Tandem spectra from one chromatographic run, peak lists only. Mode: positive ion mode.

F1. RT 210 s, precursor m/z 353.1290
mz,intensity
251.133,999
295.121,700
204.136,621
164.107,534
251.120,496
149.027,473
137.069,453
291.156,407
335.147,361
207.063,356

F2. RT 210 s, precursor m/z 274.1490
mz,intensity
159.106,999
122.096,856
160.112,843
186.122,570
186.136,549
148.078,532
145.090,508
256.169,498
121.093,490
228.174,438

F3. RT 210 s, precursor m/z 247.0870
mz,intensity
113.024,999
85.032,151
166.087,133
129.071,71
202.158,61
171.069,56
120.084,43
165.076,38
145.095,37
212.154,37

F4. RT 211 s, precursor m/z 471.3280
mz,intensity
435.330,999
453.346,774
225.049,536
455.272,476
454.341,462
255.081,433
114.087,409
237.077,389
244.112,362
129.105,349

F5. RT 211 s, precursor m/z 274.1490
mz,intensity
121.089,999
159.104,627
159.113,473
160.116,435
256.172,426
161.116,258
122.097,225
228.177,215
193.109,206
186.127,204

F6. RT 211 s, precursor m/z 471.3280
mz,intensity
453.345,999
255.087,813
125.020,683
253.085,676
318.114,525
70.063,453
246.126,439
255.050,388
245.184,374
230.221,324

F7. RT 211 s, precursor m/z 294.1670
mz,intensity
110.096,999
192.176,983
110.102,262
207.105,135
115.074,93
207.096,81
111.100,74
193.188,70
93.069,70
193.177,69

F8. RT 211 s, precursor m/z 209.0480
mz,intensity
127.073,999
85.052,150
93.072,115
122.105,85
191.118,85
128.074,76
84.967,69
77.038,64
121.087,64
84.959,63

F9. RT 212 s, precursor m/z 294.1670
mz,intensity
110.096,999
192.175,889
207.104,187
121.097,110
212.137,97
234.188,93
115.080,91
160.113,74
258.187,69
276.172,65

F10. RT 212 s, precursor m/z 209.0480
mz,intensity
127.071,999
118.082,195
91.056,174
109.073,170
86.969,145
91.051,131
145.087,125
120.080,122
92.053,117
85.966,114

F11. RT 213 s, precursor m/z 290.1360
mz,intensity
169.085,999
123.082,881
202.158,806
109.067,651
244.167,514
244.180,319
160.117,311
203.165,286
136.080,228
139.114,219

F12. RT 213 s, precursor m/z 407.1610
mz,intensity
349.181,999
231.095,381
267.123,333
326.702,333
149.102,285
325.148,285
262.157,276
139.082,266
275.111,266
275.128,242

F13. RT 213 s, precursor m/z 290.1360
mz,intensity
169.085,999
244.173,522
121.102,481
123.084,402
162.091,283
186.130,272
109.062,260
208.101,249
123.077,246
159.101,236

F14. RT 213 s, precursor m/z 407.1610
mz,intensity
349.183,999
319.149,134
363.168,120
350.182,112
267.119,101
231.094,86
274.080,82
372.197,74
389.214,74
157.050,73

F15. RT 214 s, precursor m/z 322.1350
mz,intensity
167.086,999
229.085,681
211.078,621
168.088,226
167.095,163
129.068,163
193.064,144
223.084,115
201.106,107
230.089,104

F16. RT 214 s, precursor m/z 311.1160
mz,intensity
253.105,999
253.119,146
137.059,133
254.109,86
223.098,68
112.114,55
230.101,34
155.077,26
253.081,24
166.092,24

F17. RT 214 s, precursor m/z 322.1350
mz,intensity
167.087,999
229.083,300
211.083,258
129.070,256
211.073,231
168.092,121
212.077,120
122.098,108
192.186,84
229.096,84

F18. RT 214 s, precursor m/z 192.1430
mz,intensity
110.097,999
131.076,157
131.069,156
95.075,105
91.054,101
111.101,101
108.084,97
93.070,95
146.099,84
77.039,82

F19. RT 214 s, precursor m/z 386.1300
mz,intensity
245.142,999
227.130,535
171.106,296
171.097,294
307.092,169
125.098,153
97.103,125
228.135,121
368.218,101
124.117,83

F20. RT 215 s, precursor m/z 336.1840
mz,intensity
295.117,999
207.095,307
296.115,174
174.131,165
164.106,151
123.081,141
122.102,138
108.082,123
300.190,111
223.035,109

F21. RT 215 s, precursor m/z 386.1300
mz,intensity
245.141,999
227.135,421
227.123,366
171.100,361
153.089,156
125.095,154
369.117,140
205.124,129
255.121,128
326.157,120

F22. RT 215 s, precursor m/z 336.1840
mz,intensity
295.116,999
207.101,356
123.080,249
108.081,192
122.095,171
139.071,162
164.104,156
300.195,154
192.176,153
207.115,143

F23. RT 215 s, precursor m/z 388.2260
mz,intensity
89.060,999
133.085,863
177.113,178
112.114,71
242.096,64
134.092,59
370.210,54
122.034,50
159.116,50
157.059,48

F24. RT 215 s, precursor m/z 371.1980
mz,intensity
228.162,999
114.091,534
89.059,419
133.086,213
210.150,138
100.114,131
133.080,129
133.094,124
371.201,122
89.066,105

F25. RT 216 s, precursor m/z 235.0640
mz,intensity
190.159,999
121.095,355
96.080,254
121.086,227
134.095,219
218.153,178
154.089,93
161.118,87
154.125,65
148.108,63

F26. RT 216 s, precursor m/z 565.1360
mz,intensity
427.105,999
397.099,738
409.096,595
379.080,454
511.120,405
391.079,318
451.109,316
499.129,299
325.070,283
512.145,279

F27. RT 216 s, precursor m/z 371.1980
mz,intensity
228.161,999
89.061,739
114.097,506
133.086,372
210.149,370
89.057,306
114.088,268
245.188,150
265.150,140
96.084,138

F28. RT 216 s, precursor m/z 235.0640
mz,intensity
190.159,999
121.089,391
134.095,188
96.081,181
218.155,155
148.117,88
135.098,54
108.078,51
146.098,44
154.123,41

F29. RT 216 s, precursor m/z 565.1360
mz,intensity
511.126,999
409.092,924
427.097,701
427.113,670
325.073,505
391.089,488
379.081,437
481.122,373
309.140,347
481.103,321

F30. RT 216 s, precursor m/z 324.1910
mz,intensity
306.222,999
127.059,434
180.180,361
267.135,250
123.080,236
208.150,199
306.180,195
307.232,192
242.144,174
249.109,167

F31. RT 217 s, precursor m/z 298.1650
mz,intensity
112.114,999
216.061,308
200.073,227
298.165,215
241.142,190
109.069,180
163.076,169
126.028,165
99.050,163
212.057,147

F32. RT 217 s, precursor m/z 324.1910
mz,intensity
127.057,999
180.176,459
123.084,392
202.134,271
307.227,242
288.197,206
242.052,205
306.214,204
110.103,187
262.210,179

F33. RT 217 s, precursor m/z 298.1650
mz,intensity
112.113,999
112.119,231
109.064,196
216.071,156
120.986,136
83.088,132
180.109,120
169.089,114
125.067,106
216.062,91

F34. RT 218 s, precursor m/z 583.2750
mz,intensity
471.202,999
309.132,749
375.172,606
566.227,455
479.273,437
243.174,419
469.158,410
297.145,339
539.310,339
291.125,330

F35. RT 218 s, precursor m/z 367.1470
mz,intensity
226.090,999
209.081,646
265.138,589
139.076,564
367.147,533
121.090,526
303.111,496
276.177,458
309.154,458
109.065,451

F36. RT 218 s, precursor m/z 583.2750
mz,intensity
445.125,999
398.183,537
393.161,528
295.118,452
440.153,415
297.128,405
196.176,368
323.174,358
566.230,349
266.067,283

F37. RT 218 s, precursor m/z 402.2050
mz,intensity
103.041,999
133.091,450
89.061,286
89.055,265
131.071,225
271.150,200
283.074,179
87.045,172
112.109,153
402.201,153

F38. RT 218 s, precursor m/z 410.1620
mz,intensity
392.172,999
378.203,922
393.196,916
149.067,496
236.059,426
149.025,407
115.987,350
393.171,344
93.071,305
202.161,305

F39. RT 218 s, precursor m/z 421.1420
mz,intensity
363.167,999
364.182,165
375.239,134
394.228,107
305.155,68
404.238,57
99.052,54
364.170,53
163.043,51
375.221,50

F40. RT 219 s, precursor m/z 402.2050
mz,intensity
103.039,999
89.061,372
133.087,361
87.041,185
131.072,176
177.116,164
147.062,154
229.066,104
121.066,97
384.142,90

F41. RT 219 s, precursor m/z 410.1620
mz,intensity
253.111,999
393.169,940
392.168,911
244.157,754
101.068,725
130.056,725
238.139,666
312.184,627
279.101,597
392.195,548

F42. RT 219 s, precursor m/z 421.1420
mz,intensity
363.165,999
376.242,238
364.162,230
393.252,213
394.230,196
375.235,195
363.185,158
358.194,141
386.211,109
375.246,106

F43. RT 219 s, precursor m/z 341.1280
mz,intensity
209.078,999
210.167,282
169.099,245
323.249,245
267.133,241
283.119,226
112.109,198
156.138,194
110.099,182
99.045,181

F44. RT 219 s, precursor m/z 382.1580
mz,intensity
208.136,999
126.056,558
112.111,412
382.153,399
144.071,300
307.126,257
121.102,246
121.036,229
364.176,223
209.140,221

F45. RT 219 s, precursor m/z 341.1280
mz,intensity
209.081,999
114.094,388
112.114,384
210.169,367
209.163,301
323.270,241
182.168,238
228.189,236
181.084,198
323.245,194

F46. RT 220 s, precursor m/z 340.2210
mz,intensity
209.167,999
114.092,645
322.247,553
209.078,239
96.082,228
227.171,225
227.179,172
183.063,163
226.183,110
113.105,108

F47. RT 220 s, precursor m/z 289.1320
mz,intensity
202.159,999
272.161,432
173.083,424
244.169,381
191.074,346
176.117,342
123.076,291
226.169,279
109.065,240
245.053,232

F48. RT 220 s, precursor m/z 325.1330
mz,intensity
267.120,999
112.120,494
111.085,449
153.089,247
268.195,241
308.186,217
279.180,205
107.092,193
267.084,193
167.118,178

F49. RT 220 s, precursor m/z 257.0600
mz,intensity
216.058,999
144.081,538
158.035,524
144.073,433
198.070,433
185.108,427
109.990,414
129.059,347
137.101,335
107.086,323

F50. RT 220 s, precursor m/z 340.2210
mz,intensity
209.166,999
209.080,422
322.260,407
114.092,252
322.246,251
227.176,231
113.108,178
323.254,154
96.078,138
113.115,105

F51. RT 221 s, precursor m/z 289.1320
mz,intensity
160.117,999
123.083,679
202.168,555
244.168,490
202.157,464
159.106,300
207.136,259
186.130,208
208.097,192
226.164,175

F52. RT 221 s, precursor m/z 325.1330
mz,intensity
325.132,999
112.117,436
267.078,378
234.149,352
308.126,352
307.151,301
140.117,275
237.115,271
124.082,262
178.131,245

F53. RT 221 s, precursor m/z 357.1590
mz,intensity
213.111,999
269.175,602
112.113,313
155.065,306
112.118,126
270.166,123
155.073,120
339.184,117
357.159,91
340.186,87

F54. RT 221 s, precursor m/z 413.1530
mz,intensity
239.070,999
239.078,714
293.135,462
265.047,410
378.148,395
395.218,352
257.101,344
98.051,339
112.112,283
379.140,283

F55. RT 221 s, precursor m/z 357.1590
mz,intensity
213.112,999
269.172,539
155.069,472
357.158,209
251.161,185
112.113,152
339.188,139
269.135,102
270.179,88
155.110,83

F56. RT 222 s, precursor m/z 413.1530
mz,intensity
239.072,999
378.140,492
243.098,445
371.187,433
365.160,401
395.164,373
396.196,373
378.156,361
210.039,360
174.149,289

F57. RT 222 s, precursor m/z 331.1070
mz,intensity
215.052,999
227.096,502
273.095,500
227.084,495
228.092,132
232.106,123
220.962,87
217.118,85
314.146,85
274.195,82

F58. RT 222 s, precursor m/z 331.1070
mz,intensity
215.052,999
227.089,799
157.085,261
227.106,243
274.200,169
273.094,154
119.087,146
273.104,137
153.140,133
121.057,131

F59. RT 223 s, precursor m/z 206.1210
mz,intensity
124.081,999
124.073,474
149.021,192
106.068,161
121.028,151
79.059,137
115.058,133
146.062,115
148.115,113
91.054,102

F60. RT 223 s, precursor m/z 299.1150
mz,intensity
211.096,999
134.099,437
112.111,306
211.111,280
149.026,246
199.129,230
135.044,220
277.252,220
175.086,217
119.085,214

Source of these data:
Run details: run type: blank
Dataset: CoverCrop RootExudates LCMS/MS DDA
